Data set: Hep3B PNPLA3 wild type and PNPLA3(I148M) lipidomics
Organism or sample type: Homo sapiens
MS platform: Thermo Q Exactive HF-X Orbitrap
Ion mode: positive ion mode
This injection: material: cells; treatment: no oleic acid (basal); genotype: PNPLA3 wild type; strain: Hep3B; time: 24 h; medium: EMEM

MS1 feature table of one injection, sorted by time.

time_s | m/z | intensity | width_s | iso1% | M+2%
1341 | 1009.856 | 3.4e6 | 5 | 71 | 34
1341 | 1038.940 | 2.6e6 | 6 | 84 | -
1341 | 866.853 | 2.6e6 | 5 | 64 | 17
1341 | 1959.821 | 1.2e6 | 4 | 131 | 98
1341 | 1031.974 | 7.5e5 | 5 | - | -
1341 | 979.904 | 7.3e5 | 7 | - | -
1341 | 605.549 | 6.7e5 | 7 | - | -
1342 | 1643.550 | 1.0e6 | 6 | - | -
1342 | 1028.914 | 7.9e5 | 19 | - | -
1342 | 998.081 | 5.9e5 | 9 | - | -
1343 | 383.367 | 2.2e6 | 7 | 30 | -
1343 | 1428.330 | 1.8e6 | 4 | 54 | -
1343 | 680.480 | 1.7e6 | 52 | - | -
1343 | 1363.296 | 1.3e6 | 6 | 111 | 56
1343 | 1427.328 | 1.2e6 | 5 | - | -
1343 | 661.613 | 1.1e6 | 5 | - | -
1343 | 579.534 | 7.1e5 | 6 | - | -
1344 | 1328.219 | 3.3e6 | 5 | 98 | 52
1344 | 1980.841 | 1.8e6 | 4 | 168 | -
1344 | 243.211 | 1.6e6 | 4 | - | -
1344 | 257.226 | 1.5e6 | 5 | - | -
1344 | 287.273 | 1.1e6 | 4 | - | -
1344 | 273.257 | 9.9e5 | 4 | - | -
1344 | 273.185 | 9.6e5 | 43 | - | -
1344 | 259.242 | 9.3e5 | 4 | - | -
1344 | 219.650 | 8.6e5 | 4 | - | -
1344 | 1022.970 | 8.2e5 | 4 | - | -
1344 | 628.499 | 7.7e5 | 184 | - | -
1344 | 219.211 | 6.6e5 | 4 | - | -
1344 | 219.761 | 6.5e5 | 4 | - | -
1344 | 247.242 | 6.5e5 | 6 | - | -
1344 | 509.475 | 6.3e5 | 16 | - | -
1344 | 665.460 | 5.8e5 | 7 | - | -
1345 | 1306.239 | 4.7e6 | 4 | 105 | 54
1345 | 338.342 | 1.3e6 | 203 | - | -
1345 | 215.179 | 1.3e6 | 4 | - | -
1345 | 313.143 | 1.1e6 | 52 | 28 | -
1345 | 801.730 | 9.0e5 | 6 | - | -
1345 | 229.195 | 7.5e5 | 4 | - | -
1345 | 1021.965 | 7.1e5 | 4 | - | -
1345 | 727.672 | 6.7e5 | 18 | 48 | -
1345 | 231.093 | 6.0e5 | 10 | - | -
1346 | 723.601 | 5.9e6 | 94 | - | -
1346 | 689.644 | 4.2e6 | 12 | 49 | 13
1346 | 1641.543 | 1.4e6 | 6 | 108 | -
1346 | 658.596 | 1.3e6 | 193 | - | -
1346 | 603.535 | 1.2e6 | 4 | 55 | -
1346 | 512.416 | 8.6e5 | 194 | - | -
1346 | 1337.283 | 5.7e5 | 4 | - | -
1347 | 1012.926 | 1.7e6 | 5 | 69 | -
1347 | 704.630 | 1.5e6 | 195 | 23 | -
1347 | 1615.528 | 1.5e6 | 7 | 141 | -
1347 | 1620.481 | 5.7e5 | 6 | 124 | 76
1347 | 1933.805 | 1.4e6 | 4 | 99 | 88
1347 | 214.346 | 7.5e5 | 12 | - | -
1348 | 1018.936 | 5.7e6 | 6 | 75 | 30
1348 | 577.519 | 3.5e6 | 5 | 50 | -
1348 | 1907.790 | 2.6e6 | 4 | 154 | 109
1348 | 971.709 | 9.5e5 | 6 | 60 | -
1348 | 874.786 | 6.6e5 | 5 | - | -
1348 | 955.224 | 6.0e5 | 8 | - | -
1348 | 240.723 | 5.8e5 | 5 | - | -
1349 | 983.834 | 3.5e6 | 4 | 76 | 25
1349 | 1005.953 | 1.3e6 | 17 | 36 | -
1349 | 760.584 | 9.7e5 | 194 | - | -
1349 | 954.238 | 9.0e5 | 9 | - | -
1349 | 637.624 | 6.8e5 | 85 | - | -
1350 | 665.598 | 3.5e6 | 186 | 51 | -
1350 | 1028.961 | 3.5e6 | 5 | 88 | 41
1350 | 1881.773 | 1.8e6 | 5 | 121 | 88
1350 | 906.885 | 1.2e6 | 5 | 90 | -
1351 | 663.628 | 5.2e6 | 7 | 44 | -
1351 | 551.503 | 2.4e6 | 5 | 47 | -
1351 | 800.727 | 1.4e6 | 5 | 64 | -
1351 | 384.326 | 1.0e6 | 188 | - | -
1351 | 1629.546 | 7.1e5 | 5 | 74 | -
1351 | 1378.318 | 7.1e5 | 3 | - | -
1351 | 710.682 | 6.8e5 | 5 | - | -
1352 | 992.921 | 4.2e6 | 5 | 66 | 25
1352 | 957.825 | 2.9e6 | 5 | 71 | 29
1352 | 1855.757 | 9.6e5 | 4 | 150 | 88
1352 | 211.133 | 8.4e5 | 189 | - | -
1353 | 826.743 | 1.7e6 | 5 | 69 | 20
1353 | 986.884 | 6.5e5 | 27 | - | -
1358 | 998.893 | 8.6e5 | 5 | 82 | 75
1358 | 1007.900 | 8.3e5 | 11 | 72 | -
1360 | 750.712 | 2.0e6 | 5 | 51 | -
1360 | 946.916 | 1.2e6 | 10 | 88 | -
1361 | 1483.391 | 7.1e5 | 4 | 126 | 64
1362 | 1042.974 | 6.5e6 | 6 | 81 | 32
1362 | 981.884 | 2.2e6 | 6 | 67 | -
1362 | 1032.953 | 9.3e5 | 6 | 70 | -
1362 | 997.855 | 6.0e5 | 7 | 70 | -
1363 | 1263.187 | 1.3e6 | 5 | 87 | 48
1364 | 647.634 | 1.8e6 | 6 | 50 | 12
1364 | 925.856 | 9.5e5 | 6 | 55 | -
1364 | 948.919 | 6.1e5 | 12 | 33 | -
1365 | 955.867 | 1.2e6 | 6 | 57 | 21
1367 | 1212.990 | 1.7e6 | 6 | 74 | 37
1367 | 1436.312 | 1.5e6 | 5 | 105 | 56
1367 | 1076.013 | 6.4e5 | 5 | 95 | -
1368 | 894.885 | 3.3e6 | 6 | 62 | 21
1368 | 621.619 | 1.6e6 | 8 | 54 | 14
1368 | 1066.974 | 7.4e5 | 6 | 77 | -
1368 | 1457.375 | 8.0e5 | 7 | 127 | 94
1369 | 750.712 | 1.2e6 | 6 | - | -
1369 | 776.728 | 8.9e5 | 6 | 50 | 23
1372 | 1037.888 | 8.9e5 | 6 | 84 | 37
1373 | 1021.913 | 3.0e6 | 6 | 77 | 29
1373 | 1072.983 | 1.1e6 | 6 | 74 | 32
1374 | 739.571 | 6.8e5 | 156 | - | -
1375 | 1046.968 | 3.0e6 | 6 | 69 | 30
1375 | 717.673 | 9.8e5 | 7 | 48 | -
1375 | 663.640 | 7.6e5 | 144 | - | -
1376 | 1011.870 | 2.6e6 | 6 | 73 | 32
1376 | 577.519 | 9.0e5 | 7 | 58 | -
1376 | 1963.854 | 6.0e5 | 5 | 116 | 90
1377 | 1032.985 | 8.4e5 | 8 | 66 | 34
1378 | 1379.328 | 2.9e6 | 5 | 98 | 55
1378 | 934.916 | 8.9e5 | 6 | 75 | -
1379 | 1645.571 | 5.8e5 | 4 | 119 | -
1379 | 698.681 | 5.6e5 | 6 | - | -
1379 | 969.882 | 6.3e6 | 6 | 59 | 20
1379 | 1020.952 | 2.1e6 | 6 | 80 | 28
1379 | 691.660 | 1.6e6 | 8 | 46 | 14
1379 | 986.857 | 1.1e6 | 5 | 38 | -
1379 | 551.503 | 8.1e5 | 6 | 44 | -
1385 | 1030.974 | 1.3e6 | 16 | 89 | -
1388 | 1071.005 | 8.2e5 | 7 | 80 | 34
1390 | 1004.958 | 5.1e6 | 8 | 71 | 26
1392 | 1331.250 | 2.1e6 | 6 | 106 | 53
1392 | 1241.021 | 7.8e5 | 6 | 98 | 40
1393 | 948.931 | 1.3e6 | 8 | 65 | 27
1393 | 778.745 | 8.4e5 | 7 | - | -
1395 | 978.942 | 4.4e6 | 6 | 70 | 26
1398 | 922.916 | 8.8e5 | 6 | 63 | -
1398 | 512.301 | 6.9e5 | 190 | - | -
1399 | 1044.990 | 2.9e6 | 15 | 80 | 33
1402 | 779.740 | 1.2e6 | 7 | 55 | 19
1402 | 757.684 | 1.1e6 | 6 | 59 | -
1402 | 1104.046 | 9.4e5 | 6 | 91 | 45
1402 | 808.754 | 8.5e5 | 6 | 48 | -
1402 | 1470.396 | 7.8e5 | 4 | 109 | 73
1403 | 1492.372 | 2.5e6 | 6 | 107 | 59
1403 | 1514.438 | 9.0e5 | 8 | 79 | 51
1404 | 1281.052 | 3.1e6 | 6 | 96 | 44
1404 | 1513.437 | 5.5e5 | 5 | - | -
1406 | 778.744 | 6.1e5 | 7 | - | -
1407 | 1023.929 | 8.8e5 | 7 | 64 | 21
1412 | 997.914 | 1.2e6 | 6 | 73 | 23
1417 | 1435.391 | 8.8e5 | 5 | 89 | 63
1418 | 369.352 | 3.7e6 | 8 | 31 | 6
1424 | 1399.313 | 1.2e6 | 7 | 114 | 58
1429 | 1073.020 | 6.4e5 | 14 | 83 | 26
1434 | 1047.005 | 9.6e5 | 16 | 79 | -
1441 | 546.285 | 8.1e5 | 156 | - | -
1442 | 780.759 | 3.2e6 | 7 | 65 | 19
1442 | 1548.436 | 6.4e5 | 6 | 150 | 82
1443 | 1543.485 | 4.9e6 | 6 | 116 | 71
1450 | 1020.988 | 1.2e6 | 7 | 72 | 28
1453 | 760.690 | 6.4e5 | 148 | - | -
1461 | 754.743 | 1.0e6 | 7 | 49 | 16
1462 | 369.351 | 7.0e6 | 7 | 31 | 6
1462 | 1491.453 | 3.2e6 | 5 | 114 | 66
1465 | 986.883 | 6.0e5 | 117 | - | -
1470 | 902.817 | 1.0e6 | 208 | 76 | -
1476 | 1028.916 | 6.9e5 | 144 | - | -
1478 | 234.097 | 1.2e6 | 155 | - | -
1479 | 271.152 | 1.7e6 | 160 | 15 | -
1487 | 369.351 | 7.1e5 | 8 | 37 | -
1498 | 567.477 | 5.6e5 | 97 | - | -
1501 | 213.087 | 1.6e6 | 5 | - | -
1501 | 217.105 | 1.1e6 | 168 | - | -
1502 | 294.939 | 1.3e6 | 5 | - | -
1502 | 362.926 | 1.2e6 | 5 | - | -
1502 | 430.914 | 1.0e6 | 5 | - | -
1502 | 498.901 | 6.3e5 | 5 | - | -
1502 | 215.125 | 6.1e5 | 47 | - | -
1503 | 226.952 | 4.6e6 | 5 | 4 | -
1503 | 288.922 | 1.3e6 | 6 | - | -
1503 | 242.926 | 9.0e5 | 4 | - | -
1503 | 272.944 | 9.0e5 | 5 | 15 | 14
1503 | 265.132 | 5.8e5 | 12 | 19 | -
1504 | 249.155 | 9.5e5 | 6 | 18 | -
1504 | 220.935 | 7.8e5 | 7 | - | -
1505 | 230.124 | 1.6e6 | 6 | 12 | 14
1509 | 205.075 | 5.6e5 | 15 | 7 | -
1510 | 246.101 | 2.7e6 | 13 | 10 | -
1511 | 227.070 | 3.9e6 | 17 | 10 | 1
1511 | 316.002 | 6.5e5 | 15 | 11 | -
1517 | 208.039 | 1.9e6 | 26 | 8 | -
1522 | 758.570 | 3.9e6 | 4 | 47 | -
1522 | 786.601 | 3.3e6 | 4 | 47 | 26
1522 | 706.538 | 2.5e6 | 4 | 41 | -
1522 | 782.569 | 2.4e6 | 4 | 47 | -
1522 | 701.619 | 1.9e6 | 4 | 46 | -
1522 | 784.584 | 1.3e6 | 4 | - | -
1522 | 703.575 | 1.2e6 | 6 | - | -
1522 | 780.554 | 1.2e6 | 4 | - | -
1522 | 746.569 | 8.5e5 | 4 | 50 | -
1522 | 730.539 | 7.2e5 | 5 | - | -
1522 | 753.613 | 7.2e5 | 5 | - | -
1522 | 704.522 | 6.8e5 | 4 | - | -
1522 | 774.564 | 6.4e5 | 7 | - | -
1532 | 760.585 | 1.4e6 | 6 | 47 | 11
1532 | 732.554 | 8.8e5 | 6 | 43 | -
1545 | 760.585 | 1.1e6 | 4 | 47 | 13
1545 | 732.554 | 6.8e5 | 4 | 45 | -
1568 | 760.585 | 8.2e5 | 4 | 46 | -
